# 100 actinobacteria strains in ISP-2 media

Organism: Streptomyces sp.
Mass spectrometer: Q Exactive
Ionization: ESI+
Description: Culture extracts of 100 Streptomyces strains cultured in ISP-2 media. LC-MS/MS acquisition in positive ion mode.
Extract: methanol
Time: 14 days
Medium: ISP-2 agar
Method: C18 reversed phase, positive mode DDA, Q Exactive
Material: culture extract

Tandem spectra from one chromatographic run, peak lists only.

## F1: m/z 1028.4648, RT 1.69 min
Mass,intensity [%]
186.1234,17
214.1187,27
230.1134,100
297.1555,23
301.1507,42
325.1502,31
386.1662,16
396.1881,16
497.1980,21
515.2089,19
612.2252,19
693.2837,21
710.3089,19
711.2930,39
728.3178,17
764.3201,25
782.3315,50
799.3566,34

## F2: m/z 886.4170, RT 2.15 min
Mass,intensity [%]
195.1126,8
227.1025,8
244.1292,5
245.1128,9
296.1231,5
296.1595,4
302.1341,9
324.1553,31
409.2456,8
437.2393,18
522.2203,9
534.2534,4
551.2828,10
573.2869,7
653.3130,13
670.3403,100
671.3436,22

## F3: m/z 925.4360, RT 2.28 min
Mass,intensity [%]
129.1021,1
284.1242,2
377.1451,5
397.1832,2
415.1942,2
440.2258,2
489.2349,2
495.1850,2
512.2097,20
592.2359,2
604.2980,1
685.3622,2
794.3422,3
795.3285,5
810.4716,2
812.3527,12
813.3548,2
925.4365,100

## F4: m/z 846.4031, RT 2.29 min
Mass,intensity [%]
129.1022,48
174.0583,23
215.1387,20
226.1185,24
230.0771,34
243.1449,23
323.1349,69
341.1456,48
344.1924,11
358.1727,15
377.1451,11
403.1278,23
514.1947,14
531.2229,15
553.2059,15
570.2340,84
614.2601,37
632.2708,100

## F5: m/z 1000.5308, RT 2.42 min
Mass,intensity [%]
129.1021,28
227.1026,56
230.1136,27
239.1500,23
240.1340,23
300.1548,14
303.2023,38
310.1393,28
328.1502,37
345.1766,14
358.2083,13
438.1982,31
456.2087,64
532.3093,21
566.2921,14
584.3041,76
758.4036,100
1000.5305,73

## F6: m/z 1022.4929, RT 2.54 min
Mass,intensity [%]
129.1022,1
283.1405,3
302.1503,2
356.1241,1
397.1835,1
415.1941,1
512.2089,13
513.2126,2
592.2360,1
782.4153,1
794.3407,3
879.4335,3
890.3994,1
907.4230,4
925.4352,7
926.4451,1
1005.4733,1
1022.4896,100

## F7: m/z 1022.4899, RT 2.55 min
Mass,intensity [%]
129.1019,2
283.1406,2
306.2307,2
375.8192,2
397.1838,3
415.1938,2
440.2243,2
487.5856,2
512.2097,13
649.3455,2
794.3453,3
890.3998,3
907.4274,3
922.6035,2
925.4329,6
926.4359,2
992.5435,2
1022.4900,100

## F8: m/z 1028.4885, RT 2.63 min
Mass,intensity [%]
129.1021,36
186.1235,39
187.0712,19
244.0926,24
268.1289,16
325.1503,24
426.1979,11
454.1928,22
493.2036,10
511.2140,16
518.2813,11
575.3032,24
621.2984,13
750.3406,26
768.3515,41
897.3936,34
1010.4780,11
1028.4884,100

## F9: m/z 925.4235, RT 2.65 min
Mass,intensity [%]
155.0814,6
186.0873,6
213.1234,7
225.1233,6
240.0977,13
257.1608,4
258.1082,7
288.1188,30
298.1032,12
315.1296,11
354.1640,9
464.2136,6
482.2245,17
521.2345,5
522.2184,5
539.2456,100
540.2488,14
610.3207,4

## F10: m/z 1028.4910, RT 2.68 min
Mass,intensity [%]
129.1022,40
186.1237,28
187.0712,20
244.0926,22
268.1293,13
297.1559,10
325.1503,24
426.1978,10
454.1934,20
493.2036,10
511.2147,18
518.2803,10
575.3040,25
621.2994,12
750.3418,23
768.3521,40
897.3932,28
1028.4883,100

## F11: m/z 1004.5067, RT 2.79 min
Mass,intensity [%]
129.1020,10
183.1492,6
186.1236,8
204.1343,16
235.1079,12
263.1028,14
301.1496,6
319.1611,43
326.1713,13
377.1458,29
401.2023,5
448.2190,9
476.2141,11
511.2869,23
529.2977,100
530.3004,14
628.3661,6
1004.5064,28

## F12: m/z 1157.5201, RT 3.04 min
Mass,intensity [%]
256.1442,12
283.1399,11
284.1239,6
284.1387,25
341.1607,13
396.2240,13
398.1666,27
428.1928,12
483.2560,6
497.2135,6
511.2507,31
515.2249,6
550.2246,6
629.2671,8
630.2515,17
647.2781,100
648.2806,11
760.3620,8

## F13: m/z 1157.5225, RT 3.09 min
Mass,intensity [%]
256.1442,14
283.1397,13
284.1237,8
284.1393,26
341.1606,15
396.2240,13
398.1662,21
428.1933,10
483.2563,6
494.2243,7
511.2505,35
515.2250,7
612.2411,7
629.2668,10
630.2507,16
647.2784,100
648.2809,11
760.3622,7

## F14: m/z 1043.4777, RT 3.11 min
Mass,intensity [%]
256.1442,19
283.1399,14
284.1239,10
284.1392,47
341.1607,14
381.1401,8
396.2240,20
398.1668,47
428.1926,17
436.1825,7
466.2287,7
483.2558,12
494.2237,10
511.2508,49
515.2245,12
533.2351,100
534.2383,12
646.3194,10

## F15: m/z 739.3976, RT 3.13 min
Mass,intensity [%]
169.0972,10
213.0867,11
228.1341,11
229.1545,46
266.1135,12
283.1399,18
284.1237,19
342.2377,7
368.2292,6
381.1401,18
396.2239,29
398.1667,100
399.1697,9
466.2294,13
483.2555,20
494.2241,17
511.2506,79
512.2524,10

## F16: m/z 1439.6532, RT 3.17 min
Mass,intensity [%]
158.0368,2
284.1410,2
296.9918,2
344.1832,2
397.1837,2
440.2264,2
512.2111,14
533.2335,7
659.3422,3
760.2272,2
794.3424,2
890.4011,2
925.3326,2
928.4507,3
1300.0792,2
1352.6221,3
1421.6378,3
1439.6544,100

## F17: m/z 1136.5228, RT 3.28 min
Mass,intensity [%]
155.0815,10
201.1232,10
284.1239,62
312.1552,9
369.2130,24
397.2080,63
429.2343,9
468.2812,15
478.2663,8
496.2763,41
593.2917,8
610.3198,14
625.3188,18
709.3873,13
807.4232,9
825.4348,100
826.4380,15
923.4122,21

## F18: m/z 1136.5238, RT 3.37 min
Mass,intensity [%]
155.0813,9
186.1236,10
201.1230,11
284.1239,60
312.1548,14
369.2131,22
383.1909,8
397.2078,73
429.2338,11
468.2821,13
478.2642,10
496.2767,45
610.3168,10
625.3195,15
709.3881,12
825.4345,100
826.4321,11
923.4091,20

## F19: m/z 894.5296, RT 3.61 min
Mass,intensity [%]
101.0709,18
226.1186,54
325.1870,15
339.2027,49
438.2711,18
455.2860,9
468.2452,65
539.3174,11
549.3018,8
553.3335,9
567.3137,58
581.3292,42
652.4027,33
666.3842,9
680.3978,100
681.4016,14
751.4705,11
779.4653,34

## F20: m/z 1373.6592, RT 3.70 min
Mass,intensity [%]
167.0818,10
195.0765,5
212.1029,30
229.1546,100
419.1930,5
440.2501,44
470.2024,7
516.2064,12
534.2192,31
553.3334,8
605.2567,7
647.3033,5
730.3409,5
821.3268,8
898.3900,5
906.4171,6
916.4053,11
934.4147,14

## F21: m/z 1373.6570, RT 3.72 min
Mass,intensity [%]
167.0815,10
184.1080,8
212.1028,48
229.1546,100
314.1502,6
419.1939,6
440.2502,46
498.1974,6
516.2070,11
534.2192,36
553.3344,7
605.2564,7
647.3032,13
730.3406,7
803.3210,6
821.3356,7
916.4011,11
934.4153,14

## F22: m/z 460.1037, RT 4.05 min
Mass,intensity [%]
155.1176,10
247.9999,15
248.9952,14
250.0160,10
271.0163,9
272.0113,10
275.0112,18
293.0217,35
315.0421,12
316.0378,18
317.0582,100
318.0602,9
358.0843,10
369.0886,17
385.0842,12
387.1006,34
412.0949,16
460.1026,15

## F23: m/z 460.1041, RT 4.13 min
Mass,intensity [%]
140.1068,8
248.0005,18
248.9949,14
271.0161,8
275.0111,17
293.0218,31
315.0421,9
316.0381,18
317.0581,100
318.0608,8
358.0849,11
369.0894,18
385.0846,14
386.0796,8
387.1000,44
388.1032,8
412.0955,24
460.1048,17

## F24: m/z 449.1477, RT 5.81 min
Mass,intensity [%]
101.0596,7
109.0647,5
111.0804,5
113.0595,11
115.0753,8
123.0804,9
169.0855,5
260.9921,7
337.0235,62
393.0859,100
394.0895,7
409.1618,70
449.1485,12

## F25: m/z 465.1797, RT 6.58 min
Mass,intensity [%]
113.0595,6
117.0098,5
123.0803,5
175.0154,5
321.0285,10
331.1303,100
332.1339,11
369.1823,12
377.0912,43
387.1929,47
388.1967,6
409.1176,10
433.1538,96
434.1574,11
465.1798,16

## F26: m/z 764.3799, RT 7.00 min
Mass,intensity [%]
121.0283,9
125.0960,23
168.1018,13
176.0705,18
204.0654,44
206.1538,7
224.1644,20
242.1750,8
371.1600,15
421.2079,13
447.1871,27
485.2964,11
488.2382,6
561.3237,8
564.2662,21
688.3550,37
689.3578,9
764.3818,100

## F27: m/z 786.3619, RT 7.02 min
Mass,intensity [%]
123.0415,2
322.1739,2
367.1631,2
443.1895,8
444.1924,1
634.3091,2
710.3370,26
711.3396,6
742.3371,3
786.3638,100

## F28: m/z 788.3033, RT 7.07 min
Mass,intensity [%]
170.1174,31
252.1593,53
358.0975,55
369.1383,19
376.1082,40
385.1336,22
387.1492,55
431.1507,25
457.1295,83
475.1405,27
558.2137,37
641.2523,24
682.3005,31
711.3424,19
726.2921,100
727.2957,20
744.3021,29
758.3055,69

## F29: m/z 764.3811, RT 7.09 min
Mass,intensity [%]
121.0283,8
125.0960,20
168.1018,11
176.0705,15
204.0654,38
206.1538,8
224.1644,19
242.1749,6
371.1599,12
421.2077,14
447.1870,23
485.2966,9
488.2387,6
561.3239,8
564.2662,20
688.3550,35
689.3577,8
764.3820,100

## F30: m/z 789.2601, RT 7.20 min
Mass,intensity [%]
293.0215,82
299.0472,45
316.0376,74
343.0375,59
356.0454,50
357.0528,51
387.0506,66
397.0874,47
398.0945,55
399.1001,85
425.0784,60
443.0894,88
455.0769,56
456.0843,45
457.0923,100
542.1574,79
663.2472,49
711.2556,57

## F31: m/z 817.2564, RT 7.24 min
Mass,intensity [%]
170.1174,53
183.1127,63
252.1593,71
265.1545,61
293.0217,43
316.0377,28
343.0373,40
356.0452,84
357.0529,39
398.0937,62
399.0998,86
416.1025,100
425.0788,31
443.0895,67
466.1057,29
525.1567,30
695.2495,35
707.2372,36

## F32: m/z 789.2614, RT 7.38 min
Mass,intensity [%]
242.1750,21
293.0216,28
316.0374,26
356.0451,47
357.0545,26
374.0562,23
387.0512,27
397.0873,33
398.0931,82
399.1001,100
416.1024,37
425.0794,35
439.1185,28
443.0900,26
542.1579,46
597.2128,30
624.1992,22
711.2569,24

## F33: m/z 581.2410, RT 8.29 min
Mass,intensity [%]
123.0414,7
123.0803,6
239.0466,5
337.0234,25
393.0862,25
469.1177,30
525.1800,100
526.1829,17
581.2429,73

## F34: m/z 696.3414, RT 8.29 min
Mass,intensity [%]
525.1801,29
526.1833,4
581.2430,100
582.2462,18
637.3055,28
638.3089,6

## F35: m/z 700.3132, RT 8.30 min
Mass,intensity [%]
659.2874,100
660.2905,23
700.3140,19

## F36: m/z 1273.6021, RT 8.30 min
Mass,intensity [%]
525.1800,27
581.2429,100
582.2461,8
637.3054,31

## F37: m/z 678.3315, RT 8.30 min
Mass,intensity [%]
393.0861,5
525.1800,38
526.1832,6
581.2428,100
582.2461,20
637.3053,19
638.3085,5

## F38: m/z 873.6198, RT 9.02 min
Mass,intensity [%]
441.2974,95
442.3009,12
455.3130,100
456.3162,14
496.3380,4

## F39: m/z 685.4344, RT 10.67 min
Mass,intensity [%]
123.0416,13
124.1111,5
137.0572,9
164.0085,6
181.0835,8
195.0990,8
197.0781,6
211.0933,7
215.1042,6
235.2193,5
267.1202,9
267.2801,5
329.1570,9
545.4525,10
589.1984,6
591.9874,5
613.1897,5
685.4351,100

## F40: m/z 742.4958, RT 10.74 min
Mass,intensity [%]
120.9660,17
123.0415,6
164.0082,26
331.2605,25
345.2762,7
427.2220,21
441.2383,5
579.4971,22
580.4987,5
601.4792,69
602.4829,17
619.4907,5
699.4565,100
700.4600,24
742.4985,22
